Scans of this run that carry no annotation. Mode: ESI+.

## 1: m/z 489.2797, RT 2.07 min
{Masse 257.1253, Int. 65; Masse 283.1166, Int. 112; Masse 317.0567, Int. 90; Masse 341.3425, Int. 65; Masse 359.2806, Int. 133; Masse 373.2209, Int. 78; Masse 377.2339, Int. 69; Masse 389.2458, Int. 97; Masse 391.1462, Int. 114; Masse 401.2049, Int. 137; Masse 429.0780, Int. 198; Masse 431.3249, Int. 171; Masse 453.4440, Int. 93; Masse 454.2870, Int. 141; Masse 471.2614, Int. 999; Masse 472.3609, Int. 713; Masse 477.9101, Int. 73; Masse 480.8427, Int. 587}

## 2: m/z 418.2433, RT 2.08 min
{Masse 123.1389, Int. 84; Masse 233.1646, Int. 62; Masse 321.1990, Int. 62; Masse 331.3352, Int. 72; Masse 342.2305, Int. 64; Masse 345.3208, Int. 59; Masse 359.2050, Int. 230; Masse 361.3089, Int. 184; Masse 363.2194, Int. 86; Masse 373.3311, Int. 146; Masse 374.3864, Int. 62; Masse 375.1451, Int. 91; Masse 377.3553, Int. 60; Masse 383.3258, Int. 134; Masse 384.2574, Int. 129; Masse 401.2225, Int. 999; Masse 402.2891, Int. 553; Masse 410.7050, Int. 59}

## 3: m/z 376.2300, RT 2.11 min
{Masse 97.0069, Int. 123; Masse 99.0553, Int. 349; Masse 111.1109, Int. 64; Masse 113.1254, Int. 88; Masse 115.0884, Int. 76; Masse 123.0814, Int. 82; Masse 141.0916, Int. 81; Masse 157.0662, Int. 501; Masse 169.2113, Int. 94; Masse 246.1261, Int. 53; Masse 287.8243, Int. 59; Masse 299.1666, Int. 82; Masse 330.3323, Int. 55; Masse 331.0982, Int. 696; Masse 341.1789, Int. 315; Masse 358.3065, Int. 219; Masse 359.1711, Int. 999; Masse 376.2346, Int. 207}

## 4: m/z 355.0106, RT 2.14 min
{Masse 122.9690, Int. 53; Masse 223.2052, Int. 49; Masse 239.1254, Int. 89; Masse 247.2167, Int. 161; Masse 255.2252, Int. 48; Masse 265.0569, Int. 47; Masse 267.2305, Int. 102; Masse 281.3468, Int. 70; Masse 283.2025, Int. 43; Masse 291.2077, Int. 48; Masse 293.0779, Int. 321; Masse 295.1167, Int. 560; Masse 297.1480, Int. 57; Masse 308.9913, Int. 999; Masse 311.0082, Int. 147; Masse 319.2680, Int. 73; Masse 336.3948, Int. 100; Masse 337.1306, Int. 966}

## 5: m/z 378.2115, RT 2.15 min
{Masse 97.0923, Int. 581; Masse 98.9690, Int. 648; Masse 101.0818, Int. 360; Masse 111.0738, Int. 336; Masse 113.0483, Int. 380; Masse 115.0452, Int. 607; Masse 123.1247, Int. 243; Masse 139.0809, Int. 184; Masse 141.0455, Int. 326; Masse 142.1657, Int. 123; Masse 157.0816, Int. 534; Masse 159.0865, Int. 147; Masse 248.2043, Int. 407; Masse 332.0144, Int. 314; Masse 333.0248, Int. 520; Masse 343.1916, Int. 204; Masse 360.2596, Int. 765; Masse 361.1377, Int. 999}

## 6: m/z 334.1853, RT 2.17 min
{Masse 97.0494, Int. 404; Masse 99.0388, Int. 271; Masse 101.1309, Int. 281; Masse 109.1373, Int. 212; Masse 111.1047, Int. 132; Masse 113.0817, Int. 226; Masse 115.0585, Int. 256; Masse 123.0927, Int. 113; Masse 141.0811, Int. 110; Masse 149.0701, Int. 189; Masse 157.0951, Int. 163; Masse 167.0836, Int. 187; Masse 169.1118, Int. 204; Masse 171.1419, Int. 199; Masse 274.1955, Int. 153; Masse 299.0886, Int. 231; Masse 316.1917, Int. 391; Masse 317.0913, Int. 999}

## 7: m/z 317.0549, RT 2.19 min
{Masse 189.1347, Int. 57; Masse 229.0906, Int. 54; Masse 240.0377, Int. 46; Masse 256.2440, Int. 44; Masse 257.0869, Int. 128; Masse 271.0020, Int. 999; Masse 273.2436, Int. 46; Masse 289.0697, Int. 419; Masse 299.0128, Int. 929; Masse 300.1314, Int. 286}

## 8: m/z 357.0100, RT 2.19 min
{Masse 143.0812, Int. 18; Masse 160.0605, Int. 8; Masse 247.0920, Int. 105; Masse 252.9969, Int. 19; Masse 267.0128, Int. 28; Masse 295.0085, Int. 13; Masse 295.9937, Int. 10; Masse 296.9865, Int. 180; Masse 310.0086, Int. 9; Masse 311.0021, Int. 158; Masse 313.0179, Int. 15; Masse 338.9958, Int. 14; Masse 357.0080, Int. 999}

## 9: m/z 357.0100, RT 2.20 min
{Masse 169.0971, Int. 144; Masse 177.1640, Int. 97; Masse 197.1523, Int. 72; Masse 223.2747, Int. 72; Masse 225.2031, Int. 70; Masse 229.1112, Int. 85; Masse 247.2359, Int. 121; Masse 269.1429, Int. 110; Masse 295.0637, Int. 321; Masse 295.9501, Int. 111; Masse 297.1032, Int. 403; Masse 311.1942, Int. 663; Masse 312.0463, Int. 105; Masse 313.1075, Int. 117; Masse 321.2384, Int. 179; Masse 338.1659, Int. 98; Masse 339.1822, Int. 999; Masse 340.2405, Int. 104}

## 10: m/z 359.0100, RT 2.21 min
{Masse 143.0818, Int. 20; Masse 201.0859, Int. 7; Masse 247.0923, Int. 112; Masse 248.0939, Int. 9; Masse 254.9955, Int. 20; Masse 269.0109, Int. 28; Masse 297.0078, Int. 18; Masse 297.9884, Int. 18; Masse 298.9854, Int. 169; Masse 312.0049, Int. 24; Masse 313.0012, Int. 163; Masse 315.0171, Int. 15; Masse 340.9957, Int. 12; Masse 359.0068, Int. 999}

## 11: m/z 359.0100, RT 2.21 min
{Masse 123.1366, Int. 53; Masse 169.1517, Int. 66; Masse 243.0633, Int. 92; Masse 247.1994, Int. 59; Masse 255.1906, Int. 63; Masse 259.2884, Int. 53; Masse 271.2208, Int. 61; Masse 285.2664, Int. 49; Masse 297.0484, Int. 150; Masse 299.0483, Int. 233; Masse 312.2523, Int. 121; Masse 313.2025, Int. 429; Masse 314.2226, Int. 66; Masse 315.1516, Int. 68; Masse 323.2495, Int. 86; Masse 324.1821, Int. 78; Masse 341.0448, Int. 999; Masse 342.1553, Int. 768}

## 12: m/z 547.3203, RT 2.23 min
{Masse 317.2247, Int. 99; Masse 343.1579, Int. 108; Masse 346.9417, Int. 112; Masse 374.2431, Int. 103; Masse 417.1465, Int. 453; Masse 449.0383, Int. 93; Masse 459.3009, Int. 137; Masse 471.4132, Int. 156; Masse 487.3090, Int. 114; Masse 489.3553, Int. 174; Masse 501.4489, Int. 105; Masse 503.3329, Int. 173; Masse 511.6021, Int. 137; Masse 512.2895, Int. 299; Masse 528.6856, Int. 213; Masse 529.4578, Int. 999; Masse 530.2993, Int. 733; Masse 538.9544, Int. 389}

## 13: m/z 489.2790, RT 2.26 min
{Masse 123.0929, Int. 78; Masse 359.2381, Int. 166; Masse 368.0404, Int. 168; Masse 391.0216, Int. 112; Masse 401.2015, Int. 114; Masse 414.9215, Int. 90; Masse 425.3075, Int. 86; Masse 426.3272, Int. 112; Masse 429.2905, Int. 189; Masse 431.3529, Int. 184; Masse 443.3671, Int. 129; Masse 445.2773, Int. 104; Masse 453.2627, Int. 90; Masse 454.2833, Int. 119; Masse 471.3431, Int. 999; Masse 472.2552, Int. 748; Masse 478.0167, Int. 198; Masse 480.8295, Int. 317}

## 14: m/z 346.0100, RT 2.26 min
{Masse 112.0993, Int. 246; Masse 186.0082, Int. 53; Masse 186.0448, Int. 91; Masse 199.0164, Int. 59; Masse 212.0239, Int. 98; Masse 214.0398, Int. 111; Masse 229.9982, Int. 75; Masse 243.0061, Int. 191; Masse 258.0293, Int. 999; Masse 302.0192, Int. 716; Masse 346.0089, Int. 88}

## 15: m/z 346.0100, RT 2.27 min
{Masse 257.9686, Int. 63; Masse 302.0002, Int. 999; Masse 329.1566, Int. 176}

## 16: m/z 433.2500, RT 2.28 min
{Masse 155.0915, Int. 188; Masse 217.1642, Int. 55; Masse 261.2265, Int. 56; Masse 322.8333, Int. 61; Masse 342.3088, Int. 142; Masse 343.2854, Int. 221; Masse 345.2179, Int. 135; Masse 369.1790, Int. 54; Masse 373.1555, Int. 128; Masse 375.2619, Int. 56; Masse 387.3892, Int. 100; Masse 389.1812, Int. 267; Masse 397.1802, Int. 89; Masse 398.2412, Int. 130; Masse 401.2495, Int. 77; Masse 415.1649, Int. 792; Masse 416.2207, Int. 999; Masse 424.4891, Int. 52}

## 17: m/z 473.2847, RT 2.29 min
{Masse 255.0849, Int. 114; Masse 283.2337, Int. 93; Masse 341.1559, Int. 106; Masse 343.1773, Int. 110; Masse 367.2712, Int. 100; Masse 383.2512, Int. 91; Masse 385.2478, Int. 170; Masse 409.2658, Int. 98; Masse 413.2287, Int. 103; Masse 415.2903, Int. 151; Masse 427.2691, Int. 219; Masse 428.2834, Int. 97; Masse 429.2475, Int. 99; Masse 437.3106, Int. 113; Masse 441.3343, Int. 100; Masse 454.4208, Int. 152; Masse 455.2891, Int. 999; Masse 456.2416, Int. 410}

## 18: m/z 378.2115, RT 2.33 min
{Masse 99.0656, Int. 577; Masse 101.1033, Int. 106; Masse 111.1208, Int. 209; Masse 113.1323, Int. 248; Masse 123.1507, Int. 226; Masse 141.0777, Int. 208; Masse 155.1502, Int. 108; Masse 157.0626, Int. 276; Masse 159.1049, Int. 128; Masse 248.2435, Int. 194; Masse 315.2660, Int. 148; Masse 318.2642, Int. 127; Masse 333.2580, Int. 100; Masse 343.0241, Int. 323; Masse 360.3138, Int. 891; Masse 361.1617, Int. 999; Masse 369.1753, Int. 215; Masse 369.8651, Int. 137}

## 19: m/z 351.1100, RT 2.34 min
{Masse 123.1456, Int. 69; Masse 179.0670, Int. 45; Masse 237.1702, Int. 55; Masse 263.2206, Int. 63; Masse 289.1780, Int. 90; Masse 291.1426, Int. 165; Masse 293.1546, Int. 218; Masse 305.2908, Int. 134; Masse 307.2953, Int. 71; Masse 315.2380, Int. 115; Masse 319.2074, Int. 40; Masse 333.2762, Int. 999; Masse 334.2709, Int. 66}

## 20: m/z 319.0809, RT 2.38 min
{Masse 151.0925, Int. 49; Masse 158.1286, Int. 84; Masse 169.1145, Int. 55; Masse 179.2057, Int. 47; Masse 191.1762, Int. 62; Masse 193.1149, Int. 48; Masse 259.0861, Int. 41; Masse 261.1512, Int. 142; Masse 273.2685, Int. 92; Masse 277.1231, Int. 51; Masse 283.1888, Int. 99; Masse 291.2751, Int. 55; Masse 301.2161, Int. 519; Masse 302.1180, Int. 999}

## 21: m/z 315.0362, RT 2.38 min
{Masse 187.0804, Int. 92; Masse 219.1028, Int. 64; Masse 255.2411, Int. 82; Masse 269.1519, Int. 179; Masse 279.2365, Int. 47; Masse 283.0271, Int. 999; Masse 287.1012, Int. 141; Masse 296.1858, Int. 41; Masse 297.1956, Int. 602; Masse 298.1205, Int. 90; Masse 300.3557, Int. 43}

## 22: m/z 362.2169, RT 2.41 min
{Masse 97.0126, Int. 132; Masse 99.0611, Int. 173; Masse 101.0903, Int. 62; Masse 111.0148, Int. 59; Masse 113.0965, Int. 148; Masse 115.0624, Int. 103; Masse 123.1034, Int. 43; Masse 157.0980, Int. 124; Masse 181.1485, Int. 53; Masse 270.9859, Int. 60; Masse 285.2225, Int. 54; Masse 298.1840, Int. 101; Masse 302.2640, Int. 47; Masse 327.1765, Int. 110; Masse 330.1811, Int. 143; Masse 343.2165, Int. 47; Masse 344.2540, Int. 284; Masse 345.1687, Int. 999}

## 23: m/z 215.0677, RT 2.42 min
{Masse 71.0516, Int. 67; Masse 83.0703, Int. 190; Masse 97.0226, Int. 100; Masse 101.0826, Int. 225; Masse 119.0604, Int. 999; Masse 165.0564, Int. 113; Masse 197.0571, Int. 51}

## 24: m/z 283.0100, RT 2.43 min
{Masse 89.0599, Int. 481; Masse 123.0759, Int. 112; Masse 133.0483, Int. 786; Masse 155.1016, Int. 43; Masse 165.1288, Int. 43; Masse 169.1004, Int. 48; Masse 177.1073, Int. 832; Masse 195.1071, Int. 214; Masse 221.1437, Int. 92; Masse 223.1385, Int. 82; Masse 225.1974, Int. 87; Masse 229.1539, Int. 55; Masse 237.1630, Int. 189; Masse 239.1808, Int. 136; Masse 241.2049, Int. 109; Masse 247.1293, Int. 90; Masse 264.2646, Int. 83; Masse 265.1776, Int. 999}

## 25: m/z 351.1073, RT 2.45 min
{Masse 123.1462, Int. 149; Masse 137.0828, Int. 48; Masse 165.2144, Int. 80; Masse 209.1901, Int. 46; Masse 231.0883, Int. 49; Masse 251.3003, Int. 100; Masse 263.2296, Int. 47; Masse 267.2115, Int. 42; Masse 273.1528, Int. 52; Masse 287.2891, Int. 45; Masse 291.1608, Int. 101; Masse 293.1577, Int. 170; Masse 297.0981, Int. 67; Masse 305.2488, Int. 102; Masse 309.2732, Int. 83; Masse 315.2703, Int. 104; Masse 333.2292, Int. 999; Masse 334.1931, Int. 66}

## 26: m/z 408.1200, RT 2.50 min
{Masse 293.0646, Int. 999; Masse 389.2669, Int. 73; Masse 390.3530, Int. 101}

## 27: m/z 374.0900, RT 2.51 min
{Masse 114.0650, Int. 999; Masse 307.1101, Int. 185; Masse 339.1422, Int. 49; Masse 356.3503, Int. 58; Masse 357.1383, Int. 309}

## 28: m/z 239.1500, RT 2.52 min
{Masse 89.0763, Int. 288; Masse 133.0684, Int. 999; Masse 151.0891, Int. 99; Masse 177.1186, Int. 308; Masse 193.1283, Int. 41; Masse 195.1470, Int. 84; Masse 221.1599, Int. 238}

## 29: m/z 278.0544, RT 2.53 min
{Masse 123.0982, Int. 106; Masse 143.0595, Int. 48; Masse 164.1882, Int. 96; Masse 189.1647, Int. 45; Masse 199.1390, Int. 65; Masse 200.0469, Int. 135; Masse 214.2737, Int. 41; Masse 218.2219, Int. 168; Masse 219.2169, Int. 46; Masse 220.0807, Int. 42; Masse 232.1624, Int. 60; Masse 236.0963, Int. 43; Masse 243.2112, Int. 128; Masse 245.9665, Int. 224; Masse 250.2794, Int. 73; Masse 259.1676, Int. 315; Masse 260.2090, Int. 819; Masse 261.0501, Int. 999}

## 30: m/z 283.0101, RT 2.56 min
{Masse 123.1216, Int. 71; Masse 133.0824, Int. 999; Masse 167.1101, Int. 43; Masse 169.1936, Int. 133; Masse 177.1482, Int. 862; Masse 183.2090, Int. 57; Masse 195.2194, Int. 184; Masse 209.1370, Int. 43; Masse 221.1801, Int. 126; Masse 223.2080, Int. 90; Masse 237.2090, Int. 116; Masse 239.1259, Int. 100; Masse 241.2372, Int. 71; Masse 251.2691, Int. 42; Masse 255.2378, Int. 62; Masse 264.2570, Int. 42; Masse 265.2262, Int. 752}

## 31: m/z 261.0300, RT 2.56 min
{Masse 183.0143, Int. 944; Masse 228.9633, Int. 999; Masse 243.0906, Int. 46}

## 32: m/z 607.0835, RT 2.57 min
{Masse 123.0414, Int. 101; Masse 133.0860, Int. 41; Masse 137.0573, Int. 64; Masse 223.0939, Int. 44; Masse 265.1090, Int. 44; Masse 315.0362, Int. 999}

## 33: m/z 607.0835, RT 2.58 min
{Masse 315.0308, Int. 999; Masse 547.2513, Int. 50; Masse 589.4771, Int. 48}

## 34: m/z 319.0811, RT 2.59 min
{Masse 97.0436, Int. 93; Masse 99.0588, Int. 96; Masse 122.9566, Int. 118; Masse 157.1774, Int. 140; Masse 163.1678, Int. 126; Masse 169.1819, Int. 102; Masse 205.0478, Int. 200; Masse 231.1537, Int. 226; Masse 237.1437, Int. 102; Masse 241.2099, Int. 118; Masse 259.0532, Int. 527; Masse 261.0554, Int. 260; Masse 273.2065, Int. 178; Masse 275.1974, Int. 183; Masse 277.2175, Int. 111; Masse 287.1295, Int. 117; Masse 301.2049, Int. 999; Masse 302.2042, Int. 798}

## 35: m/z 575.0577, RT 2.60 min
{Masse 255.1128, Int. 56; Masse 269.1057, Int. 46; Masse 283.0106, Int. 963; Masse 313.1814, Int. 43; Masse 315.0242, Int. 999; Masse 327.1897, Int. 43; Masse 329.2570, Int. 56; Masse 385.3750, Int. 49; Masse 443.3158, Int. 44; Masse 444.2644, Int. 51; Masse 445.2349, Int. 115; Masse 461.3188, Int. 47; Masse 487.2684, Int. 85; Masse 493.1071, Int. 86; Masse 501.2953, Int. 54; Masse 515.2614, Int. 116; Masse 557.3342, Int. 140; Masse 558.4048, Int. 52}

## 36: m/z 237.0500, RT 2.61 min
{Masse 119.0577, Int. 46; Masse 123.1080, Int. 182; Masse 137.1445, Int. 41; Masse 139.1299, Int. 41; Masse 151.1520, Int. 41; Masse 153.1035, Int. 40; Masse 175.0931, Int. 59; Masse 177.1475, Int. 177; Masse 179.1277, Int. 178; Masse 191.1505, Int. 102; Masse 195.0797, Int. 41; Masse 201.1754, Int. 69; Masse 205.0028, Int. 389; Masse 209.0861, Int. 52; Masse 219.1683, Int. 999}

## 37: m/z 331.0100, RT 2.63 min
{Masse 175.0767, Int. 52; Masse 203.1502, Int. 88; Masse 235.1956, Int. 75; Masse 249.0235, Int. 422; Masse 253.1119, Int. 203; Masse 263.1956, Int. 106; Masse 271.1036, Int. 188; Masse 273.0543, Int. 89; Masse 287.1662, Int. 48; Masse 298.9510, Int. 999; Masse 313.1975, Int. 325; Masse 314.3181, Int. 59}

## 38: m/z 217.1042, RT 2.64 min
{Masse 119.0839, Int. 75; Masse 119.9895, Int. 68; Masse 135.0514, Int. 44; Masse 144.1056, Int. 87; Masse 155.1373, Int. 101; Masse 157.0827, Int. 49; Masse 158.9985, Int. 182; Masse 173.1234, Int. 999; Masse 174.1141, Int. 53; Masse 175.1710, Int. 277; Masse 176.0965, Int. 65; Masse 181.1804, Int. 70; Masse 183.9526, Int. 41}

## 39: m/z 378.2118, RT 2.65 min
{Masse 97.0544, Int. 380; Masse 99.0877, Int. 403; Masse 109.1221, Int. 199; Masse 111.1316, Int. 201; Masse 113.0990, Int. 300; Masse 115.1385, Int. 424; Masse 141.1358, Int. 352; Masse 157.1082, Int. 365; Masse 191.1913, Int. 170; Masse 290.3047, Int. 300; Masse 296.0643, Int. 299; Masse 304.2326, Int. 230; Masse 318.1639, Int. 274; Masse 319.1113, Int. 170; Masse 334.1452, Int. 170; Masse 346.4190, Int. 172; Masse 360.2574, Int. 651; Masse 361.2670, Int. 999}

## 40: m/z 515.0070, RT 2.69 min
{Masse 104.9920, Int. 320; Masse 186.9952, Int. 999; Masse 268.9153, Int. 93; Masse 268.9980, Int. 476}

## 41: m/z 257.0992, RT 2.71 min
{Masse 159.1304, Int. 243; Masse 167.1168, Int. 84; Masse 169.0572, Int. 110; Masse 174.9936, Int. 999; Masse 183.1063, Int. 61; Masse 189.0385, Int. 51; Masse 193.1385, Int. 84; Masse 196.1198, Int. 53; Masse 197.1475, Int. 112; Masse 199.1884, Int. 93; Masse 211.1385, Int. 245; Masse 213.1348, Int. 139; Masse 215.1531, Int. 54; Masse 221.2046, Int. 110; Masse 225.0211, Int. 153; Masse 229.2189, Int. 79; Masse 239.1079, Int. 555; Masse 240.0929, Int. 103}

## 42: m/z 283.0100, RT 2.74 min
{Masse 123.0415, Int. 5; Masse 133.0858, Int. 9; Masse 195.0991, Int. 5; Masse 209.0782, Int. 16; Masse 283.0103, Int. 999}

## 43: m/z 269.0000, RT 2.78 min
{Masse 104.9920, Int. 999; Masse 181.0833, Int. 41; Masse 186.9117, Int. 116; Masse 186.9951, Int. 280}

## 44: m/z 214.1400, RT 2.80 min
{Masse 118.0411, Int. 91; Masse 125.1530, Int. 74; Masse 128.1503, Int. 101; Masse 142.1023, Int. 133; Masse 152.0981, Int. 92; Masse 154.1344, Int. 246; Masse 156.1687, Int. 106; Masse 157.9885, Int. 77; Masse 168.1449, Int. 116; Masse 169.1695, Int. 134; Masse 171.1995, Int. 999; Masse 172.0981, Int. 117; Masse 179.1512, Int. 133; Masse 182.8701, Int. 171; Masse 185.1856, Int. 275; Masse 196.1086, Int. 912; Masse 197.2103, Int. 835; Masse 211.0875, Int. 119}

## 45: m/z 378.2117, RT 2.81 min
{Masse 97.0406, Int. 400; Masse 99.0491, Int. 492; Masse 101.1226, Int. 296; Masse 113.0881, Int. 366; Masse 115.1364, Int. 505; Masse 123.1257, Int. 405; Masse 141.1433, Int. 306; Masse 157.0389, Int. 461; Masse 248.2562, Int. 305; Masse 289.3014, Int. 280; Masse 290.2630, Int. 306; Masse 318.2267, Int. 287; Masse 320.2695, Int. 218; Masse 334.1463, Int. 211; Masse 343.2877, Int. 242; Masse 346.2072, Int. 226; Masse 360.2997, Int. 939; Masse 361.2595, Int. 999}

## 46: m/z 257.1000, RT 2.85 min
{Masse 131.0477, Int. 46; Masse 151.0695, Int. 38; Masse 159.0843, Int. 667; Masse 167.1676, Int. 53; Masse 169.0590, Int. 83; Masse 175.0481, Int. 105; Masse 197.1180, Int. 85; Masse 199.1427, Int. 37; Masse 211.1480, Int. 134; Masse 213.1149, Int. 53; Masse 215.0880, Int. 95; Masse 221.1949, Int. 38; Masse 225.1537, Int. 42; Masse 229.1341, Int. 44; Masse 238.2619, Int. 50; Masse 239.1210, Int. 463; Masse 240.0805, Int. 85; Masse 257.0981, Int. 999}

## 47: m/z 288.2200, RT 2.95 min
{Masse 84.9974, Int. 205; Masse 106.0354, Int. 102; Masse 127.1180, Int. 54; Masse 229.1525, Int. 999; Masse 270.2290, Int. 267; Masse 271.1388, Int. 297}

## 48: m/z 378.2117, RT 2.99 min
{Masse 99.1309, Int. 837; Masse 101.0454, Int. 253; Masse 115.1541, Int. 446; Masse 123.0924, Int. 252; Masse 125.0553, Int. 125; Masse 131.1246, Int. 112; Masse 137.1303, Int. 176; Masse 139.0937, Int. 240; Masse 141.1454, Int. 379; Masse 142.1875, Int. 186; Masse 153.1335, Int. 115; Masse 157.1225, Int. 531; Masse 248.1902, Int. 344; Masse 315.1682, Int. 125; Masse 318.1463, Int. 164; Masse 343.3058, Int. 216; Masse 360.1995, Int. 999; Masse 361.1621, Int. 846}

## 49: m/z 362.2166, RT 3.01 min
{Masse 97.1363, Int. 82; Masse 99.0641, Int. 170; Masse 101.0694, Int. 71; Masse 111.0787, Int. 65; Masse 112.9828, Int. 106; Masse 123.0315, Int. 72; Masse 157.1177, Int. 84; Masse 215.1664, Int. 52; Masse 227.0710, Int. 69; Masse 228.1440, Int. 53; Masse 232.2024, Int. 67; Masse 302.2812, Int. 53; Masse 303.2708, Int. 55; Masse 327.2182, Int. 126; Masse 343.1299, Int. 53; Masse 344.2117, Int. 315; Masse 345.1477, Int. 999; Masse 362.2129, Int. 666}

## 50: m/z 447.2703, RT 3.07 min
{Masse 97.0558, Int. 115; Masse 99.1343, Int. 165; Masse 109.0283, Int. 97; Masse 111.0030, Int. 105; Masse 113.0140, Int. 141; Masse 115.0333, Int. 187; Masse 123.0260, Int. 132; Masse 141.1609, Int. 103; Masse 157.0719, Int. 135; Masse 169.0983, Int. 286; Masse 187.1177, Int. 83; Masse 318.1927, Int. 335; Masse 326.3339, Int. 98; Masse 371.1707, Int. 134; Masse 385.2044, Int. 88; Masse 413.2737, Int. 303; Masse 430.3361, Int. 392; Masse 431.1466, Int. 999}

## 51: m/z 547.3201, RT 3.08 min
{Masse 269.2134, Int. 108; Masse 341.2042, Int. 108; Masse 343.2362, Int. 150; Masse 357.2425, Int. 141; Masse 417.1568, Int. 562; Masse 427.1323, Int. 102; Masse 447.1427, Int. 124; Masse 449.0737, Int. 191; Masse 459.3249, Int. 161; Masse 473.3275, Int. 164; Masse 487.2686, Int. 324; Masse 489.2943, Int. 123; Masse 503.2646, Int. 121; Masse 512.2745, Int. 297; Masse 515.2924, Int. 112; Masse 528.6713, Int. 280; Masse 529.3254, Int. 999; Masse 530.2242, Int. 827}

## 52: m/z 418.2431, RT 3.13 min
{Masse 132.0972, Int. 100; Masse 275.2329, Int. 83; Masse 288.3572, Int. 132; Masse 299.1135, Int. 60; Masse 317.3340, Int. 66; Masse 319.2010, Int. 76; Masse 342.3324, Int. 78; Masse 355.3098, Int. 66; Masse 357.1769, Int. 79; Masse 359.2824, Int. 165; Masse 361.3174, Int. 133; Masse 373.2457, Int. 119; Masse 375.3257, Int. 78; Masse 383.4419, Int. 170; Masse 384.3027, Int. 110; Masse 400.2592, Int. 63; Masse 401.2856, Int. 999; Masse 402.3098, Int. 462}

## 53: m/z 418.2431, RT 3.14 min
{Masse 99.0281, Int. 109; Masse 111.0541, Int. 40; Masse 113.0503, Int. 68; Masse 123.1039, Int. 73; Masse 157.0750, Int. 90; Masse 169.1120, Int. 58; Masse 341.1241, Int. 89; Masse 355.2567, Int. 57; Masse 358.2559, Int. 62; Masse 361.1071, Int. 42; Masse 373.1835, Int. 55; Masse 383.2653, Int. 221; Masse 400.2940, Int. 235; Masse 401.2096, Int. 999}

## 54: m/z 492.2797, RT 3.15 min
{Masse 99.0862, Int. 98; Masse 111.1329, Int. 154; Masse 113.0920, Int. 152; Masse 115.0177, Int. 106; Masse 123.0579, Int. 266; Masse 141.0810, Int. 126; Masse 157.0867, Int. 202; Masse 362.2052, Int. 453; Masse 415.3928, Int. 100; Masse 417.2050, Int. 97; Masse 432.2724, Int. 389; Masse 447.2449, Int. 105; Masse 457.3615, Int. 329; Masse 460.3677, Int. 378; Masse 473.3180, Int. 145; Masse 474.4128, Int. 988; Masse 475.2340, Int. 999; Masse 483.5923, Int. 134}

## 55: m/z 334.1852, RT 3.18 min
{Masse 97.1257, Int. 312; Masse 101.1054, Int. 288; Masse 111.0901, Int. 215; Masse 113.0046, Int. 300; Masse 115.1158, Int. 240; Masse 141.0889, Int. 111; Masse 149.1785, Int. 215; Masse 155.0326, Int. 126; Masse 157.0942, Int. 204; Masse 167.1184, Int. 146; Masse 169.1410, Int. 225; Masse 171.1420, Int. 266; Masse 187.0052, Int. 111; Masse 215.1674, Int. 164; Masse 271.1411, Int. 119; Masse 299.1391, Int. 136; Masse 316.2158, Int. 720; Masse 317.2205, Int. 999}

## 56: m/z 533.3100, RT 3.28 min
{Masse 271.2333, Int. 144; Masse 343.1466, Int. 169; Masse 359.3245, Int. 106; Masse 403.1430, Int. 429; Masse 435.1566, Int. 250; Masse 445.3018, Int. 158; Masse 457.3267, Int. 152; Masse 459.3269, Int. 116; Masse 473.1725, Int. 467; Masse 475.2412, Int. 234; Masse 487.1750, Int. 149; Masse 497.4832, Int. 130; Masse 498.3164, Int. 268; Masse 501.3430, Int. 220; Masse 514.6224, Int. 146; Masse 515.3233, Int. 999; Masse 516.2587, Int. 818; Masse 524.7119, Int. 853}

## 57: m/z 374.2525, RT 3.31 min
{Masse 86.0546, Int. 337; Masse 113.0045, Int. 148; Masse 146.0850, Int. 636; Masse 169.0731, Int. 46; Masse 297.0288, Int. 95; Masse 311.2267, Int. 54; Masse 329.2268, Int. 72; Masse 339.0037, Int. 169; Masse 356.1363, Int. 191; Masse 357.1465, Int. 999}

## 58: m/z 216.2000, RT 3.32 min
{Masse 100.0710, Int. 980; Masse 104.0769, Int. 63; Masse 170.2080, Int. 79; Masse 180.1688, Int. 59; Masse 198.1173, Int. 999; Masse 199.2077, Int. 679}

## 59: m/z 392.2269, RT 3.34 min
{Masse 97.1192, Int. 133; Masse 99.0454, Int. 221; Masse 111.1306, Int. 94; Masse 113.1371, Int. 285; Masse 115.0658, Int. 150; Masse 123.1568, Int. 95; Masse 157.0770, Int. 269; Masse 167.2106, Int. 91; Masse 169.0907, Int. 82; Masse 262.2878, Int. 92; Masse 332.0928, Int. 107; Masse 334.3220, Int. 81; Masse 337.0984, Int. 74; Masse 341.2857, Int. 90; Masse 356.1150, Int. 91; Masse 357.1908, Int. 344; Masse 374.1897, Int. 538; Masse 375.1504, Int. 999}

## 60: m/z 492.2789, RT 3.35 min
{Masse 111.1210, Int. 122; Masse 112.9958, Int. 147; Masse 123.1059, Int. 130; Masse 125.0867, Int. 82; Masse 137.0050, Int. 86; Masse 141.0178, Int. 80; Masse 157.1053, Int. 188; Masse 362.1792, Int. 399; Masse 415.1440, Int. 137; Masse 425.2665, Int. 75; Masse 432.2222, Int. 217; Masse 441.1776, Int. 87; Masse 457.2774, Int. 315; Masse 460.3771, Int. 675; Masse 473.4183, Int. 119; Masse 474.4153, Int. 876; Masse 475.2188, Int. 999; Masse 492.2736, Int. 926}

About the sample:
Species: Homo sapiens
Instrument: LTQ Velos ETD
Material: blood plasma
Method: LC-MS/MS lipidomics, positive mode
Dataset: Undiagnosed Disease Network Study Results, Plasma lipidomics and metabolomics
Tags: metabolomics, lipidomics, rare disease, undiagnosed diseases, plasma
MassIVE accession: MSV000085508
